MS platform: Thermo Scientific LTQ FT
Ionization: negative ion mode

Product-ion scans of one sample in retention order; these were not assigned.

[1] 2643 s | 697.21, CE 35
|m/z|intensity|
|-----|-----|
|347.98|4778|
|454.96|1164|
|494.36|2118|
|538.04|2400|
|560.36|1604|
|582.02|2644|
|592.98|5630|
|593.94|3555|
|599.30|10000|
|600.68|3318|
|601.61|1407|
|618.98|4744|
|628.53|2563|
|638.83|1267|
|640.67|2367|
|650.18|3142|
|651.89|1965|
|653.08|5010|

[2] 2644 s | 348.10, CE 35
|m/z|intensity|
|-----|-----|
|206.95|10000|
|208.10|256|
|290.86|2593|
|304.04|9619|
|305.16|300|

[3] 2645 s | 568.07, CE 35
|m/z|intensity|
|-----|-----|
|207.10|1815|
|218.88|378|
|303.96|552|
|322.76|213|
|324.66|200|
|347.88|10000|
|500.81|447|
|508.83|259|
|521.77|390|
|522.77|388|
|524.37|235|

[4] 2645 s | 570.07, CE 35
|m/z|intensity|
|-----|-----|
|207.03|1536|
|220.97|820|
|247.26|297|
|304.05|1603|
|305.01|400|
|347.87|10000|
|348.95|2141|
|349.89|1055|
|469.04|242|
|486.65|256|
|500.55|325|
|501.92|502|
|502.89|447|
|521.92|278|
|522.88|646|
|523.77|393|
|524.66|337|
|527.17|2191|

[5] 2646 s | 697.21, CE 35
|m/z|intensity|
|-----|-----|
|348.02|7471|
|493.86|2223|
|538.17|2483|
|560.60|2443|
|593.04|10000|
|594.19|4153|
|599.34|8628|
|600.06|3367|
|601.29|3318|
|619.03|4255|
|620.21|1614|
|628.76|1576|
|629.69|1990|
|638.72|3118|
|639.97|1281|
|640.84|3066|
|652.86|4688|
|654.22|1514|

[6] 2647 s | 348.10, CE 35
|m/z|intensity|
|-----|-----|
|207.00|10000|
|208.02|554|
|290.91|2666|
|303.97|9995|
|305.07|574|

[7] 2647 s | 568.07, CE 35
|m/z|intensity|
|-----|-----|
|207.04|1906|
|304.00|1538|
|347.80|10000|
|348.72|486|
|430.37|257|
|432.75|353|
|498.96|223|
|500.83|235|
|521.26|554|
|522.72|607|
|523.38|233|

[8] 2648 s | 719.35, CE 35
|m/z|intensity|
|-----|-----|
|303.83|571|
|395.16|560|
|511.23|933|
|512.10|658|
|539.31|2593|
|540.26|469|
|557.19|9922|
|558.24|3999|
|578.10|2959|
|649.02|998|
|650.22|2512|
|651.88|2378|
|665.21|556|
|672.63|1033|
|675.07|729|
|701.19|10000|
|702.23|5244|
|703.19|771|

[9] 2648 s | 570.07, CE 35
|m/z|intensity|
|-----|-----|
|207.09|1978|
|208.06|341|
|209.06|478|
|220.88|339|
|304.09|1569|
|305.08|703|
|347.83|10000|
|348.85|3687|
|349.91|1530|
|432.24|482|
|457.19|390|
|500.62|843|
|502.52|1204|
|511.11|453|
|522.00|601|
|525.01|385|
|527.23|2698|
|551.06|335|

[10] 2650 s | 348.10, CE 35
|m/z|intensity|
|-----|-----|
|206.95|9829|
|208.04|533|
|278.92|224|
|290.84|2238|
|304.01|10000|
|305.04|711|

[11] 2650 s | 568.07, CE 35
|m/z|intensity|
|-----|-----|
|207.00|1969|
|218.98|797|
|304.06|1693|
|322.92|297|
|347.87|10000|
|348.65|336|
|379.28|224|
|498.82|396|
|500.87|396|
|508.08|205|
|510.89|276|
|520.62|279|
|521.79|558|
|544.25|249|

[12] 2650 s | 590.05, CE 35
|m/z|intensity|
|-----|-----|
|207.03|5889|
|208.13|845|
|304.07|5972|
|305.13|971|
|448.90|9404|
|449.95|1152|
|462.85|1702|
|464.73|812|
|504.44|953|
|521.70|2435|
|522.83|10000|
|531.88|8457|
|532.92|850|
|542.65|1987|
|544.68|1065|
|546.75|822|
|560.56|889|
|567.22|1993|

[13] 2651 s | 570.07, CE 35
|m/z|intensity|
|-----|-----|
|207.08|2469|
|220.85|357|
|247.08|432|
|304.11|1205|
|305.13|448|
|347.84|10000|
|348.87|3875|
|349.86|1233|
|416.36|313|
|433.81|297|
|451.23|292|
|469.28|317|
|484.86|428|
|510.94|558|
|522.81|903|
|523.73|1172|
|527.25|1466|
|528.54|369|

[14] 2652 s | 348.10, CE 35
|m/z|intensity|
|-----|-----|
|206.97|9111|
|208.02|632|
|278.95|313|
|290.87|2377|
|304.01|10000|
|305.11|895|

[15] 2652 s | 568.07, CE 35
|m/z|intensity|
|-----|-----|
|206.89|2766|
|218.84|544|
|304.06|1638|
|322.90|293|
|347.77|10000|
|348.68|457|
|433.02|221|
|498.70|535|
|499.90|558|
|500.81|212|
|508.81|220|
|520.79|257|
|521.90|530|
|536.21|506|

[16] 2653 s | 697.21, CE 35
|m/z|intensity|
|-----|-----|
|207.01|1384|
|304.15|1899|
|347.88|10000|
|538.04|3428|
|593.08|3972|
|594.11|4976|
|599.33|4761|
|600.33|2837|
|601.40|1870|
|618.94|6919|
|623.81|1884|
|628.72|2551|
|638.43|1697|
|639.06|1799|
|650.89|3921|
|653.02|4915|
|654.19|3191|
|664.16|1395|

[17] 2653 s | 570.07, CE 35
|m/z|intensity|
|-----|-----|
|207.10|2485|
|208.00|515|
|209.15|330|
|218.89|236|
|258.67|240|
|304.04|1838|
|305.63|330|
|324.91|337|
|347.84|10000|
|348.85|3875|
|349.85|717|
|432.89|500|
|451.31|307|
|500.81|244|
|502.47|1095|
|524.16|566|
|527.01|1884|
|536.24|407|

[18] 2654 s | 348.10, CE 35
|m/z|intensity|
|-----|-----|
|207.00|9507|
|208.02|327|
|290.81|2646|
|304.01|10000|
|304.97|510|

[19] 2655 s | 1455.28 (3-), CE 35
|m/z|intensity|
|-----|-----|
|1401.56|3582|
|1410.87|3328|
|1412.81|5601|
|1416.56|10000|
|1417.69|3252|
|1418.72|4231|
|1419.82|3159|
|1422.16|7397|
|1423.06|5166|
|1426.28|5264|
|1427.03|4177|
|1427.73|7695|
|1428.65|8179|
|1429.70|3640|
|1432.46|4023|
|1433.41|9185|
|1434.23|7495|
|1434.99|3350|

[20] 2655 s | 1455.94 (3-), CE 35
|m/z|intensity|
|-----|-----|
|1411.67|2849|
|1412.80|3154|
|1413.59|2693|
|1416.46|4084|
|1417.32|4460|
|1418.55|3054|
|1422.17|6074|
|1423.06|4763|
|1423.97|2664|
|1427.09|6792|
|1427.87|5742|
|1428.79|5039|
|1429.69|2661|
|1432.27|3833|
|1433.45|10000|
|1434.28|6509|
|1435.04|4148|
|1437.68|2795|

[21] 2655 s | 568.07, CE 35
|m/z|intensity|
|-----|-----|
|206.93|1467|
|304.17|1459|
|344.92|214|
|347.88|10000|
|348.88|567|
|432.64|342|
|500.84|239|
|508.88|264|
|520.85|329|
|521.67|227|
|522.72|386|
|536.33|315|
|549.63|338|

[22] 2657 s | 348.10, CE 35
|m/z|intensity|
|-----|-----|
|206.98|10000|
|208.06|519|
|278.89|219|
|290.82|2291|
|304.00|8970|
|305.11|627|

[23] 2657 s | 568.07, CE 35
|m/z|intensity|
|-----|-----|
|207.00|2046|
|218.90|528|
|303.99|2101|
|347.81|10000|
|520.75|464|
|521.77|930|
|532.33|202|
|536.22|558|
|544.14|298|

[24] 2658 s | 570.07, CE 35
|m/z|intensity|
|-----|-----|
|206.94|2493|
|208.01|425|
|209.04|368|
|218.94|314|
|304.08|1417|
|347.83|10000|
|348.81|4441|
|349.89|1616|
|425.20|295|
|500.88|694|
|502.06|409|
|502.95|569|
|521.95|289|
|523.08|412|
|523.97|496|
|526.82|771|
|537.22|545|
|552.96|557|

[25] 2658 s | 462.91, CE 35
|m/z|intensity|
|-----|-----|
|218.75|571|
|220.90|479|
|394.93|375|
|402.75|513|
|403.81|1194|
|404.79|10000|
|405.80|1019|
|415.95|312|
|416.85|241|
|417.97|257|

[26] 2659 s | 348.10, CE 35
|m/z|intensity|
|-----|-----|
|206.97|10000|
|208.13|272|
|278.90|270|
|290.88|2496|
|304.02|9521|
|305.03|533|

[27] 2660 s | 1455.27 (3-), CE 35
|m/z|intensity|
|-----|-----|
|1411.24|2430|
|1411.89|2351|
|1412.88|4094|
|1416.04|4495|
|1417.04|4810|
|1418.34|3042|
|1419.54|3687|
|1421.89|4216|
|1422.81|7178|
|1423.59|2563|
|1425.99|3225|
|1426.84|5537|
|1427.94|9331|
|1429.04|3757|
|1432.69|4851|
|1433.34|2888|
|1434.07|10000|
|1434.90|2170|

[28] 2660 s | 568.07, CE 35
|m/z|intensity|
|-----|-----|
|207.09|1984|
|218.92|258|
|304.08|2561|
|347.83|10000|
|484.47|317|
|498.66|248|
|500.84|295|
|510.77|360|
|520.88|236|
|521.76|390|
|536.21|316|

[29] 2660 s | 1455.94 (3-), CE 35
|m/z|intensity|
|-----|-----|
|1410.86|2347|
|1411.77|3306|
|1412.82|4302|
|1415.73|3303|
|1416.62|6196|
|1417.61|2500|
|1419.16|2734|
|1421.87|2666|
|1422.74|6685|
|1423.60|2435|
|1426.78|6646|
|1427.62|4229|
|1428.41|5928|
|1429.35|3960|
|1432.81|6646|
|1433.86|10000|
|1434.74|4788|
|1437.68|2712|

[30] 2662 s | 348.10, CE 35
|m/z|intensity|
|-----|-----|
|206.98|10000|
|208.11|297|
|278.91|202|
|290.86|2377|
|304.00|9907|
|304.95|450|

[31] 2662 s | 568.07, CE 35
|m/z|intensity|
|-----|-----|
|207.10|1498|
|218.86|230|
|304.14|1644|
|347.78|10000|
|348.83|286|
|500.66|251|
|510.95|258|
|520.75|277|
|535.89|381|
|536.56|219|

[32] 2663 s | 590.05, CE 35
|m/z|intensity|
|-----|-----|
|207.01|6929|
|304.05|10000|
|305.07|886|
|347.84|762|
|448.93|9707|
|449.91|1588|
|452.57|809|
|496.70|2004|
|520.51|1083|
|522.15|1383|
|522.85|6157|
|530.32|966|
|531.99|6201|
|533.04|1355|
|544.02|1323|
|544.93|1154|
|566.90|5029|
|567.57|915|

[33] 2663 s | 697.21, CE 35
|m/z|intensity|
|-----|-----|
|207.05|3757|
|304.06|3999|
|347.93|10000|
|537.79|2062|
|582.03|1820|
|593.00|8354|
|593.99|2939|
|599.39|9072|
|600.25|4578|
|619.14|3557|
|620.17|1720|
|638.75|2803|
|639.58|1466|
|640.71|3501|
|651.95|1902|
|653.13|4685|
|654.18|2629|
|679.14|2610|

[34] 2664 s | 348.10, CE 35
|m/z|intensity|
|-----|-----|
|207.01|9517|
|208.13|393|
|278.92|220|
|290.86|2400|
|304.02|10000|
|305.01|860|

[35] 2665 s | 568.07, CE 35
|m/z|intensity|
|-----|-----|
|207.12|1650|
|218.87|377|
|304.06|2205|
|347.82|10000|
|349.00|349|
|499.89|208|
|500.85|697|
|508.91|335|
|521.01|528|
|521.78|390|
|522.70|598|
|536.04|637|
|549.09|259|

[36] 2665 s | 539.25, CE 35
|m/z|intensity|
|-----|-----|
|348.42|251|
|469.99|445|
|470.84|256|
|494.31|1304|
|495.06|10000|
|496.90|693|
|521.14|255|

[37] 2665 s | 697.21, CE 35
|m/z|intensity|
|-----|-----|
|304.00|5254|
|347.86|8726|
|581.97|2812|
|592.95|8276|
|593.99|4126|
|599.32|10000|
|600.34|2524|
|601.27|2335|
|618.89|6689|
|620.04|1765|
|628.60|2479|
|629.64|2135|
|638.64|3691|
|640.76|3455|
|649.65|2412|
|652.06|4390|
|653.03|4565|
|654.03|2546|

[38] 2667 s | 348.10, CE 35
|m/z|intensity|
|-----|-----|
|206.96|10000|
|207.98|298|
|278.86|227|
|290.87|2715|
|304.02|9814|
|305.04|612|

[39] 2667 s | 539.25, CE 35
|m/z|intensity|
|-----|-----|
|495.11|10000|
|496.94|346|

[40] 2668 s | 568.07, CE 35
|m/z|intensity|
|-----|-----|
|206.96|2107|
|218.90|228|
|304.15|1443|
|347.87|10000|
|348.81|311|
|499.16|512|
|500.76|757|
|510.50|213|
|522.78|343|
|535.95|247|

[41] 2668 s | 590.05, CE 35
|m/z|intensity|
|-----|-----|
|207.08|6196|
|304.13|9751|
|305.16|2949|
|349.14|627|
|369.96|1267|
|448.92|10000|
|449.93|2384|
|452.73|1195|
|461.76|644|
|520.60|1731|
|521.91|1271|
|522.89|8921|
|531.98|8779|
|533.00|2634|
|542.72|1427|
|543.91|1654|
|545.66|702|
|567.30|1810|

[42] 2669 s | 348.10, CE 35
|m/z|intensity|
|-----|-----|
|207.02|9824|
|208.00|384|
|278.84|215|
|290.90|2306|
|304.02|10000|
|305.05|500|

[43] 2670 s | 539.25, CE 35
|m/z|intensity|
|-----|-----|
|495.08|10000|

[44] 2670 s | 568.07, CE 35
|m/z|intensity|
|-----|-----|
|207.03|2830|
|218.96|311|
|304.04|2015|
|322.88|431|
|347.33|1580|
|347.93|10000|
|348.81|309|
|417.06|226|
|432.86|291|
|498.94|356|
|500.79|562|
|508.44|213|
|510.78|200|
|521.63|493|

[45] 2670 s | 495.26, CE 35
|m/z|intensity|
|-----|-----|
|151.04|286|
|291.14|279|
|403.82|845|
|404.86|341|
|426.49|229|
|435.21|10000|
|436.28|2498|
|447.76|260|
|448.97|220|
|450.16|266|
|453.24|6094|
|454.24|1069|
|477.19|209|

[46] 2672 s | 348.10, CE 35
|m/z|intensity|
|-----|-----|
|207.01|9531|
|208.12|277|
|278.91|272|
|290.95|2581|
|303.96|10000|
|304.98|491|

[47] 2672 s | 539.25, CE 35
|m/z|intensity|
|-----|-----|
|495.02|10000|

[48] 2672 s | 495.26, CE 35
|m/z|intensity|
|-----|-----|
|291.10|413|
|359.97|227|
|403.86|823|
|435.16|10000|
|436.23|2054|
|447.78|333|
|448.78|264|
|453.14|4812|
|454.20|1010|

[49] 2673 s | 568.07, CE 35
|m/z|intensity|
|-----|-----|
|206.97|1954|
|218.95|312|
|303.55|216|
|304.16|1857|
|324.89|226|
|347.92|10000|
|349.05|397|
|432.72|212|
|485.99|235|
|500.94|307|
|520.75|281|
|521.97|276|
|549.41|333|

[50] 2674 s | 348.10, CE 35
|m/z|intensity|
|-----|-----|
|206.97|9956|
|207.98|359|
|279.01|219|
|290.83|2583|
|304.01|10000|
|305.05|620|

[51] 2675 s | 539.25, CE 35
|m/z|intensity|
|-----|-----|
|495.05|10000|
|495.81|257|

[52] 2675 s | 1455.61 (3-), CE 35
|m/z|intensity|
|-----|-----|
|1404.96|2678|
|1406.17|2839|
|1412.98|4580|
|1416.18|4790|
|1416.98|3713|
|1417.64|3013|
|1418.53|2578|
|1419.41|3694|
|1422.16|6841|
|1423.14|6230|
|1426.46|4453|
|1427.48|7500|
|1428.47|4993|
|1429.34|3989|
|1432.41|3728|
|1433.75|10000|
|1434.46|4971|
|1435.11|4185|

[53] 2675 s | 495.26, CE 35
|m/z|intensity|
|-----|-----|
|151.10|235|
|348.92|443|
|404.03|847|
|426.29|329|
|435.09|10000|
|436.10|1870|
|447.80|533|
|448.98|474|
|449.82|251|
|450.80|296|
|453.24|5103|
|454.25|1711|
|477.31|234|

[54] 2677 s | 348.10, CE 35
|m/z|intensity|
|-----|-----|
|206.95|9424|
|208.04|217|
|278.85|287|
|290.86|2771|
|304.04|10000|
|305.17|385|

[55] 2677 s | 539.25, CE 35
|m/z|intensity|
|-----|-----|
|349.01|358|
|471.05|236|
|480.64|241|
|493.13|286|
|495.06|10000|
|496.82|347|

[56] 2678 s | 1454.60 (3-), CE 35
|m/z|intensity|
|-----|-----|
|1411.74|3367|
|1413.43|2174|
|1416.09|4624|
|1417.02|4226|
|1418.96|2202|
|1419.81|3481|
|1421.13|2542|
|1422.09|4114|
|1423.24|6235|
|1426.36|2402|
|1427.12|3220|
|1427.74|4958|
|1428.51|4592|
|1429.11|2097|
|1432.82|3618|
|1433.98|10000|
|1434.78|2454|
|1437.60|2759|

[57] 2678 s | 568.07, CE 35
|m/z|intensity|
|-----|-----|
|206.93|2236|
|218.90|425|
|304.11|1866|
|347.81|10000|
|349.06|212|
|432.69|381|
|498.96|316|
|500.61|356|
|508.89|574|
|521.80|1008|
|522.65|339|
|536.07|262|

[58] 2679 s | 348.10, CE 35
|m/z|intensity|
|-----|-----|
|206.98|9722|
|208.09|259|
|278.88|303|
|290.85|2668|
|304.00|10000|
|305.09|539|

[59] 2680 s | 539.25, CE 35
|m/z|intensity|
|-----|-----|
|303.82|396|
|348.79|403|
|470.19|266|
|479.89|207|
|480.57|392|
|482.96|202|
|495.01|10000|
|496.46|447|

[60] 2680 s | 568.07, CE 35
|m/z|intensity|
|-----|-----|
|207.11|2515|
|304.04|1711|
|322.88|324|
|347.86|10000|
|348.90|564|
|407.05|208|
|499.55|283|
|500.73|895|
|510.74|235|
|521.59|618|
|549.06|306|
